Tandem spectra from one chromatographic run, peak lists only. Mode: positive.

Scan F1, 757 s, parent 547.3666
133.087;161,
184.075;120,
190.968;54,
208.161;52,
210.186;1000,
227.212;296,
258.866;47,
284.684;52,
289.881;47,
292.232;99,
341.924;52,
394.445;60,
462.492;56,
547.371;83

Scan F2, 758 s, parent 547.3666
210.208;258,
341.247;70,
389.318;68,
417.232;136,
449.010;74,
462.210;84,
487.061;220,
488.219;91,
489.213;258,
503.283;90,
528.752;92,
529.381;553,
530.448;1000,
538.404;122

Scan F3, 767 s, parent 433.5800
127.073;75,
133.085;1000,
275.124;100,
289.122;107,
320.852;66,
322.945;49,
359.372;106,
372.402;45,
374.966;65,
377.212;94,
402.354;68,
415.325;363,
416.245;219,
424.827;49

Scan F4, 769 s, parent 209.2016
109.129;38,
111.138;48,
135.128;109,
139.130;232,
149.047;439,
163.171;99,
167.137;334,
173.166;29,
181.168;80,
182.187;326,
190.142;31,
191.147;1000,
192.225;82,
209.198;753

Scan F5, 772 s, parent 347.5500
235.138;38,
287.058;25,
291.103;1000,
292.097;127,
329.254;69,
330.171;41

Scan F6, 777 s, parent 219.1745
119.090;41,
121.141;98,
130.986;34,
133.139;66,
159.051;285,
160.038;44,
161.202;162,
163.091;1000,
173.223;97,
175.213;112,
177.167;289,
178.012;132,
191.169;220,
201.240;603

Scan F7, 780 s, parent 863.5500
219.180;432,
564.278;1000,
733.425;242,
743.339;206,
773.465;320,
778.318;618,
789.607;254,
803.482;660,
804.449;228,
805.450;300,
819.860;332,
840.972;269,
845.273;626,
846.524;981

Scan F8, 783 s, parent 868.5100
370.198;35,
432.205;91,
588.339;235,
602.364;39,
604.409;36,
620.334;71,
648.411;35,
650.357;1000,
726.425;43,
782.456;148,
810.541;65,
812.535;40,
822.547;432,
838.587;277

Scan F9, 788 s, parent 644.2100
357.130;93,
371.068;106,
372.272;70,
373.166;270,
447.185;131,
459.348;106,
559.119;116,
578.928;71,
584.248;168,
595.049;1000,
609.261;133,
626.389;260,
627.534;638,
635.239;89

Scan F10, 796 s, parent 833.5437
265.148;170,
280.974;1000,
283.227;629,
298.985;560,
327.290;682,
340.997;149,
463.210;143,
489.155;151,
533.218;245,
535.471;231,
581.207;195,
607.254;115,
625.272;227,
689.406;596

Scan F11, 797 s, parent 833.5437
283.231;254,
299.020;923,
327.284;379,
489.094;1000,
490.215;247,
533.280;681,
563.261;446,
581.375;298,
591.516;281,
607.339;412,
689.434;502,
773.285;401,
815.402;631,
816.653;793

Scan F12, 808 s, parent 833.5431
262.963;152,
265.148;261,
280.974;1000,
283.227;667,
298.985;634,
327.290;762,
463.215;143,
489.158;203,
507.169;121,
533.219;204,
535.473;261,
581.204;260,
625.266;279,
689.407;630

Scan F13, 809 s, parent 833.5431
298.937;1000,
327.260;281,
401.143;171,
489.127;754,
507.103;187,
533.273;536,
563.151;342,
573.423;199,
581.171;284,
591.452;262,
607.289;385,
625.310;289,
689.397;768,
815.420;408

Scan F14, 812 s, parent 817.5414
264.994;25,
282.947;1000,
535.456;281,
547.174;23,
557.464;271,
575.481;50,
799.499;21

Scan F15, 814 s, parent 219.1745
57.975;90,
107.057;61,
109.092;114,
111.146;55,
123.154;61,
159.086;538,
161.097;82,
162.159;107,
163.068;99,
173.167;125,
175.146;92,
201.192;669,
203.237;1000,
204.223;82

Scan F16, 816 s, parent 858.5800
304.995;446,
598.401;458,
640.274;487,
650.381;429,
773.449;687,
794.947;394,
798.242;528,
799.165;749,
801.310;627,
802.531;548,
814.425;1000,
822.517;969,
840.371;863,
841.323;574

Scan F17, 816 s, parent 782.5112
184.074;26,
203.143;22,
219.175;1000,
260.165;485,
303.171;225,
346.177;321

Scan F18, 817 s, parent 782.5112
219.190;33,
260.137;344,
303.177;76,
346.190;337,
564.356;1000,
782.509;40

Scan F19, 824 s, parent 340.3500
111.140;32,
185.202;33,
199.211;31,
213.229;42,
241.283;41,
255.286;45,
269.281;31,
283.287;35,
303.318;46,
304.325;533,
305.331;405,
321.394;38,
322.379;1000,
323.367;942

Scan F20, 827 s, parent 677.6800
322.295;27,
338.366;504,
339.345;1000,
340.328;532,
659.493;21

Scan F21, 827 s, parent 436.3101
98.975;51,
376.289;1000,
394.300;186,
436.311;603

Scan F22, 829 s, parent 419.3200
85.104;164,
113.147;25,
127.135;542,
148.961;199,
261.181;63,
275.098;1000,
289.283;56,
293.164;213,
359.222;22,
360.336;43,
361.363;23,
401.275;75,
402.349;21

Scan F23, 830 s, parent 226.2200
86.123;329,
100.097;218,
123.086;74,
128.098;54,
135.149;52,
141.086;243,
142.052;49,
150.148;89,
156.202;45,
166.078;349,
180.086;40,
184.175;56,
208.181;218,
209.193;1000

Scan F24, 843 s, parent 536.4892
133.042;48,
239.138;390,
273.309;40,
379.320;1000,
503.113;20,
518.407;43,
519.424;444,
527.401;26

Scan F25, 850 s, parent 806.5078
241.146;18,
370.163;109,
588.304;258,
806.498;1000

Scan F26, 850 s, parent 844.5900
369.300;75,
370.156;40,
408.333;53,
527.388;44,
563.510;61,
619.532;47,
626.033;284,
627.117;43,
732.374;93,
759.183;282,
784.345;112,
787.355;179,
788.572;1000,
826.474;194

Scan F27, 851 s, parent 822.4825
386.125;12,
518.119;13,
548.325;9,
604.281;235,
763.477;5,
766.402;174,
822.473;1000

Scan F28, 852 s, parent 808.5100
152.007;86,
153.011;9,
219.175;44,
220.178;29,
241.157;42,
242.160;31,
243.163;5,
370.175;145,
371.178;148,
372.180;49,
588.343;30,
589.345;106,
590.348;94,
808.515;1000

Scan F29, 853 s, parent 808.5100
241.166;16,
242.237;11,
370.160;92,
371.147;84,
372.137;26,
588.371;90,
589.365;262,
590.354;150,
808.513;1000

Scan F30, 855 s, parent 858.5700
219.189;32,
422.213;254,
604.319;126,
622.444;33,
640.269;1000,
640.993;26,
773.190;27,
774.054;27,
798.681;22,
822.489;260,
840.574;162,
841.566;82

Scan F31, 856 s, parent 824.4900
387.203;46,
388.306;61,
604.395;383,
605.358;928,
606.309;926,
739.182;47,
766.496;112,
767.516;1000,
768.492;655,
807.533;49

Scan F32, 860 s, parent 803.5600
203.076;73,
204.134;26,
219.124;1000,
220.166;807,
221.157;194,
504.262;25,
561.458;42,
618.304;22,
673.642;23,
729.911;54,
730.570;90,
784.800;68,
785.879;286,
786.524;796

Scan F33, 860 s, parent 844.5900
252.114;366,
469.299;356,
495.215;250,
573.197;238,
606.291;241,
626.140;1000,
627.299;684,
635.516;434,
644.345;314,
693.954;280,
770.723;232,
787.425;273,
802.461;294,
826.713;428

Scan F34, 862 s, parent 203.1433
116.092;143,
129.086;47,
133.156;48,
139.115;90,
143.137;1000,
157.031;60,
159.034;167,
161.148;261,
162.081;101,
174.178;73,
175.135;393,
185.167;507,
187.057;61,
199.951;53

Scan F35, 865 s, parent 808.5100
152.007;72,
153.011;7,
219.175;36,
220.178;27,
221.182;6,
241.156;37,
242.160;24,
370.174;121,
371.177;135,
372.179;45,
588.342;25,
589.344;95,
590.347;85,
808.514;1000

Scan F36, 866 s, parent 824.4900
219.174;39,
227.200;53,
255.233;40,
257.152;55,
258.155;30,
370.174;66,
371.178;58,
386.173;32,
589.345;35,
605.339;68,
641.512;78,
767.444;185,
768.447;149,
824.498;1000

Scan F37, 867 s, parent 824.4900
227.233;143,
255.264;132,
371.260;99,
590.481;83,
605.362;384,
606.353;503,
739.220;116,
764.557;106,
765.646;585,
767.613;216,
768.470;1000,
796.553;189,
806.624;146,
807.572;112

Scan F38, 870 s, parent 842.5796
564.323;399,
694.403;554,
757.381;828,
758.269;562,
774.948;441,
780.546;377,
782.529;489,
783.678;940,
784.453;1000,
798.363;368,
806.727;406,
824.080;623,
824.863;706,
825.800;434

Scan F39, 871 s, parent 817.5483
179.083;42,
203.143;55,
219.165;1000,
235.040;26,
576.280;69,
631.782;37,
632.447;79,
687.778;58,
688.393;232,
742.459;28,
743.672;184,
744.494;668,
799.490;33,
800.730;54

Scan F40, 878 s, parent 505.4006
385.457;130,
407.352;369,
417.214;136,
445.181;345,
446.265;154,
447.237;377,
449.260;106,
461.274;127,
469.385;200,
487.340;649,
488.422;737,
496.862;1000,
497.497;407,
499.264;106

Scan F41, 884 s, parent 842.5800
430.361;157,
479.224;1000,
480.262;438,
498.254;241,
533.293;258,
741.188;152,
757.179;444,
758.146;188,
779.422;200,
782.474;276,
783.232;153,
784.495;278,
824.548;508,
825.428;375

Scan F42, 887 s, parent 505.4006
385.219;73,
417.181;153,
420.813;149,
443.340;71,
445.135;268,
446.077;118,
447.242;202,
449.305;91,
460.726;127,
469.168;134,
487.242;737,
488.264;710,
496.798;1000,
497.489;238

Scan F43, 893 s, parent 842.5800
351.320;201,
470.240;168,
479.146;173,
543.171;207,
693.325;246,
757.124;1000,
758.252;420,
782.574;440,
786.633;170,
798.254;385,
807.485;254,
824.242;370,
824.932;219,
825.637;168

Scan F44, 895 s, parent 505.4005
367.916;81,
375.058;95,
385.198;106,
417.260;79,
420.978;148,
445.207;313,
446.228;121,
447.205;135,
459.468;86,
466.989;88,
469.343;117,
487.278;690,
488.297;695,
497.056;1000

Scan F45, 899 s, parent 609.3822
363.216;296,
419.261;904,
474.692;146,
475.322;1000,
493.341;112,
521.035;157,
524.253;126,
535.320;144,
549.092;386,
550.121;116,
551.328;255,
553.288;332,
591.473;852,
592.393;219

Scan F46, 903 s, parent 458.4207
156.139;19,
174.153;206,
325.343;315,
440.412;31,
441.345;17,
458.418;1000

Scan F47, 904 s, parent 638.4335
108.111;60,
115.943;78,
337.016;73,
363.288;68,
407.052;78,
490.814;60,
525.181;131,
526.183;311,
582.247;1000

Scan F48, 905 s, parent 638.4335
548.623;184,
553.118;171,
578.223;66,
579.229;69,
580.378;65,
581.369;226,
582.303;1000,
602.096;47,
603.471;58,
606.900;49,
620.365;182,
621.521;130,
629.576;590,
630.625;94

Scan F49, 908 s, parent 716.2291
133.086;50,
149.045;77,
221.084;60,
223.064;144,
225.041;56,
237.080;587,
267.000;125,
281.052;254,
285.010;164,
299.062;127,
341.018;496,
355.070;1000,
359.029;273,
429.090;131

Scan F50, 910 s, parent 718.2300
371.138;136,
373.052;71,
429.083;136,
430.096;103,
431.089;315,
445.074;97,
446.170;71,
447.133;227,
633.123;67,
657.862;80,
669.117;1000,
683.248;392,
700.632;133,
701.581;59

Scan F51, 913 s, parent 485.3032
355.279;193,
359.266;217,
381.238;163,
397.251;250,
401.118;205,
425.202;583,
427.241;473,
441.181;155,
455.329;199,
466.486;335,
467.402;1000,
468.348;506,
476.278;194,
477.089;242

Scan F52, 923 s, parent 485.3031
297.192;38,
353.294;84,
355.139;44,
359.216;55,
397.118;69,
411.187;38,
425.263;139,
427.170;105,
466.516;68,
467.289;176,
468.273;82,
476.070;57,
476.823;45,
485.298;1000

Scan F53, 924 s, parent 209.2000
121.127;35,
124.109;61,
133.030;30,
135.066;69,
139.151;247,
149.137;559,
151.114;109,
153.194;148,
166.944;431,
167.961;47,
173.210;45,
181.219;78,
182.208;343,
191.113;1000

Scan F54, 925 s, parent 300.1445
168.193;39,
223.129;35,
227.269;44,
240.101;70,
241.079;127,
255.227;41,
258.244;38,
264.207;41,
282.076;363,
283.109;1000

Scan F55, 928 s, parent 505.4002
151.142;148,
293.275;106,
319.113;124,
375.164;132,
376.370;103,
417.266;102,
421.062;213,
445.279;292,
446.375;139,
447.219;138,
487.340;750,
488.345;868,
497.003;1000,
505.393;864

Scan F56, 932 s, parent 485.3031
239.140;171,
253.105;176,
295.128;214,
353.297;233,
355.257;200,
397.124;196,
401.067;189,
411.210;207,
425.128;1000,
427.239;365,
466.731;459,
467.419;795,
468.342;481,
476.927;195

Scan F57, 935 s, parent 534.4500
349.279;89,
386.126;94,
434.277;87,
447.209;92,
449.000;144,
450.157;106,
474.178;152,
475.348;209,
476.284;224,
477.169;136,
499.328;165,
516.263;335,
517.228;594,
534.444;1000

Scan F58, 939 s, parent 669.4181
511.301;69,
529.101;73,
539.413;84,
548.407;91,
553.348;91,
554.853;80,
609.470;210,
611.396;1000,
613.341;67,
625.316;79,
640.787;97,
642.959;68,
651.395;211,
652.725;148

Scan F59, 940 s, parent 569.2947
401.107;184,
457.170;1000,
513.233;150

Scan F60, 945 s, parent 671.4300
369.406;134,
469.430;117,
513.460;120,
541.344;254,
583.182;145,
589.252;139,
595.342;105,
611.226;367,
612.357;1000,
613.414;494,
615.405;131,
639.373;114,
653.438;558,
654.520;263

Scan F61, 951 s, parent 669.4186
123.042;508,
148.981;431,
178.068;439,
279.832;523,
443.341;422,
477.824;527,
496.562;534,
499.247;1000,
645.993;428

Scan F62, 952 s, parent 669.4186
311.228;379,
423.225;282,
481.343;333,
539.358;276,
553.248;228,
585.079;287,
595.376;257,
609.331;1000,
611.325;758,
613.428;392,
625.054;454,
651.389;571,
652.452;473,
660.905;209

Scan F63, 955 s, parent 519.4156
255.189;155,
284.188;293,
435.067;136,
445.401;163,
459.330;342,
461.234;458,
463.205;188,
475.068;192,
483.315;186,
501.319;1000,
502.283;166,
504.246;365,
510.777;160,
513.873;123

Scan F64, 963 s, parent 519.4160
387.097;196,
389.171;134,
393.055;219,
435.008;142,
443.276;272,
457.301;133,
459.147;468,
460.408;215,
461.237;359,
463.164;158,
483.216;259,
501.219;1000,
502.298;555,
504.353;171

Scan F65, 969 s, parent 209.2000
100.125;174,
121.134;44,
124.160;89,
134.981;63,
137.087;44,
139.179;234,
149.034;577,
151.134;69,
163.187;45,
166.935;479,
177.104;35,
181.134;50,
182.206;506,
191.076;1000

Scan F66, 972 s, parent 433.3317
127.096;772,
141.095;798,
149.045;229,
275.091;1000,
289.085;969,
293.137;285,
307.138;231,
320.957;104,
323.067;81,
345.035;174,
373.198;84,
375.067;63,
415.234;198,
416.334;221

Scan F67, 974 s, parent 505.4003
305.280;77,
375.193;73,
421.097;114,
429.294;71,
442.106;58,
445.185;150,
447.163;114,
460.787;72,
469.417;96,
487.475;507,
488.385;407,
496.848;309,
497.505;143,
505.395;1000

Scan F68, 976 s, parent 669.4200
367.334;22,
369.263;23,
549.705;23,
584.329;25,
609.267;38,
611.445;1000,
625.249;24,
651.308;68

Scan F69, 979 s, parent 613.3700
444.181;74,
445.184;96,
499.242;55,
500.244;460,
501.247;1000,
556.308;54,
557.310;258,
613.379;22

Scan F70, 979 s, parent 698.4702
99.877;58,
261.987;57,
268.910;63,
311.293;105,
314.010;75,
387.094;86,
397.979;54,
422.699;55,
437.045;57,
443.182;70,
499.242;1000,
555.303;943,
611.372;183,
616.896;58

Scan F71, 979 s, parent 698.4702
311.356;22,
611.375;1000,
612.837;33,
638.459;22,
680.444;23,
681.515;45

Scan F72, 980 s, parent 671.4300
375.267;114,
431.247;207,
485.231;40,
487.405;353,
503.276;106,
541.301;347,
559.318;1000,
611.491;130,
612.435;685,
613.543;186,
615.544;340,
626.694;51,
652.754;37,
653.373;65

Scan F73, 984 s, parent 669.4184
181.187;47,
424.375;43,
425.329;78,
568.352;53,
606.414;64,
611.330;1000,
611.985;55,
613.441;43,
625.266;81,
633.186;64,
633.799;67,
650.145;42,
651.628;104,
654.519;59

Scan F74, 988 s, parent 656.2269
237.206;179,
311.117;34,
371.062;30,
445.096;21,
606.552;120,
607.180;1000

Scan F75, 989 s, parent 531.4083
97.091;21,
111.089;98,
125.061;22,
167.152;42,
185.152;39,
273.153;452,
291.162;312,
345.201;1000,
512.743;64,
513.441;568

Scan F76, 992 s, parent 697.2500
493.247;129,
567.431;135,
599.407;223,
609.206;158,
612.299;283,
623.492;130,
637.152;602,
638.560;473,
639.483;272,
653.455;253,
660.950;314,
678.728;227,
679.488;1000,
680.627;429

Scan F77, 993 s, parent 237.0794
109.150;116,
123.060;156,
138.148;129,
149.103;73,
171.049;88,
177.175;292,
179.091;302,
181.090;79,
191.142;131,
195.209;97,
201.123;110,
218.202;105,
219.107;1000,
220.144;147

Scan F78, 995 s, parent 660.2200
163.061;51,
165.057;43,
237.080;893,
238.081;465,
239.076;1000,
240.077;210,
241.072;114,
311.098;32,
312.098;25,
313.096;75,
314.098;28

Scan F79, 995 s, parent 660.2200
237.036;39,
238.092;30,
239.041;59,
610.325;117,
611.134;1000

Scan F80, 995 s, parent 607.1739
149.045;176,
163.061;1000,
181.071;171,
207.033;65,
221.085;74,
225.043;172,
237.080;581,
241.038;46,
255.232;78,
281.052;308,
299.062;195,
311.099;234,
341.018;58,
495.266;51

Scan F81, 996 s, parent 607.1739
133.008;69,
149.072;51,
163.070;679,
181.047;40,
223.006;38,
237.084;1000,
255.237;112,
311.107;783,
385.108;764,
547.438;62,
549.295;53,
551.354;242,
588.873;38,
589.523;108

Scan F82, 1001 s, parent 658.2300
163.061;78,
237.080;1000,
238.081;305,
239.076;382,
311.099;53,
312.099;33,
313.097;27

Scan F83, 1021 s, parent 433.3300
85.118;444,
127.169;643,
141.119;750,
149.051;190,
275.101;1000,
287.829;64,
289.138;944,
293.209;226,
307.157;214,
321.029;84,
323.075;52,
373.186;74,
415.258;187,
416.226;213

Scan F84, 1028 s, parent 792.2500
355.106;65,
429.112;86,
431.095;117,
447.045;116,
503.359;80,
504.188;125,
505.142;367,
519.202;83,
521.281;85,
707.096;106,
732.209;63,
743.110;1000,
757.338;263,
774.698;75

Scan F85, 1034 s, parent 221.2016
111.110;65,
125.067;74,
133.178;78,
147.079;75,
161.058;89,
162.078;77,
163.164;261,
165.153;92,
175.207;240,
177.090;69,
179.218;175,
193.143;141,
203.257;1000,
204.170;191

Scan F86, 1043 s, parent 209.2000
113.150;72,
121.127;42,
123.127;30,
139.181;279,
149.017;599,
151.140;120,
153.176;112,
163.173;53,
167.211;335,
167.958;37,
173.127;55,
182.211;635,
191.113;1000,
192.167;201

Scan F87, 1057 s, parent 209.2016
100.132;114,
109.145;30,
124.131;105,
149.032;486,
151.092;80,
166.174;86,
167.093;411,
177.208;37,
182.232;509,
191.124;1000

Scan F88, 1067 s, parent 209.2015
100.130;126,
113.075;41,
124.141;76,
135.158;47,
139.093;324,
149.111;700,
151.144;130,
163.195;89,
167.101;464,
177.175;54,
181.111;47,
182.188;700,
191.052;1000,
192.140;151

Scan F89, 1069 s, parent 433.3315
99.101;169,
127.106;738,
141.074;702,
149.069;232,
275.094;1000,
289.176;990,
293.174;276,
307.268;286,
321.001;109,
322.878;88,
373.185;73,
377.322;50,
415.294;238,
416.255;190

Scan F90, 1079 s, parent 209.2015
109.109;27,
113.131;34,
124.134;115,
135.181;46,
138.119;29,
149.112;594,
149.966;28,
151.146;115,
163.168;104,
167.110;405,
181.158;85,
182.203;616,
190.061;66,
191.101;1000

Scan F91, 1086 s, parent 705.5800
184.074;1000,
185.077;262,
186.078;105

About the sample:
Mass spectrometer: LTQ Velos ETD
Preparation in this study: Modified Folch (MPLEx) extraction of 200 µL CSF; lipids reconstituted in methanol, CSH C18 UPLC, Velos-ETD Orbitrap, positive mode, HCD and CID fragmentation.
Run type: pooled QC
Method: lipidomics LC-MS/MS positive mode
Title: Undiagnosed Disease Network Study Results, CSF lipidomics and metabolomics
